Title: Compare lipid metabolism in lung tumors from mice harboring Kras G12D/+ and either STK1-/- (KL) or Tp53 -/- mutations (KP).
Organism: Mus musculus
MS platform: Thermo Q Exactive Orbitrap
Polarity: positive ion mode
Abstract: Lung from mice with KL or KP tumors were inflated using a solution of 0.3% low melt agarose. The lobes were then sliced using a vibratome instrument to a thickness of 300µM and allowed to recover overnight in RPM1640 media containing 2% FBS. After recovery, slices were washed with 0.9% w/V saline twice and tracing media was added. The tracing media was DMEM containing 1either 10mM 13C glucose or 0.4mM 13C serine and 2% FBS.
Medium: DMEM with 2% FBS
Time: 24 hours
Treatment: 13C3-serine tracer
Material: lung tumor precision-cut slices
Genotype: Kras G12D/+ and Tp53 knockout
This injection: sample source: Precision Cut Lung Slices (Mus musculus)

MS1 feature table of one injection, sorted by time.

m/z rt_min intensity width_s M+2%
691.546 11.55 2.4e6 6 -
712.526 11.55 2.0e6 4 -
776.580 11.55 1.8e6 8 -
716.511 11.55 1.8e6 6 -
1533.138 11.55 1.7e6 4 -
1565.119 11.55 1.6e6 5 -
974.547 11.55 1.0e6 3 -
1568.142 11.55 9.4e5 5 -
748.585 11.55 8.9e5 8 -
865.579 11.56 6.6e6 6 18
882.606 11.56 6.1e6 5 16
793.556 11.56 2.1e6 4 -
762.543 11.56 1.2e6 6 -
520.508 11.56 2.6e6 5 -
1424.069 11.56 2.4e6 5 47
1560.100 11.56 2.4e6 4 50
1517.110 11.56 1.7e6 5 55
810.600 11.56 1.5e6 4 -
768.574 11.56 1.4e6 4 -
538.519 11.56 8.8e5 6 -
823.620 11.56 7.5e5 4 -
1432.092 11.56 7.0e5 3 -
1534.140 11.57 1.7e6 6 -
1572.112 11.57 1.2e6 4 -
522.488 11.57 9.4e5 3 -
812.522 11.58 2.2e6 6 -
797.580 11.58 8.1e5 3 -
1429.125 11.58 7.5e5 4 -
717.574 11.59 6.7e6 5 -
719.581 11.59 6.6e6 6 -
716.570 11.59 4.9e6 7 -
723.593 11.59 4.0e6 6 71
729.614 11.59 3.0e6 6 -
735.635 11.59 2.0e6 7 -
670.481 11.59 1.3e6 5 -
1434.051 11.59 9.6e5 5 -
875.005 11.59 9.1e5 6 -
1367.059 11.59 8.8e5 4 -
738.660 11.59 7.6e5 5 -
721.587 11.60 6.5e6 7 -
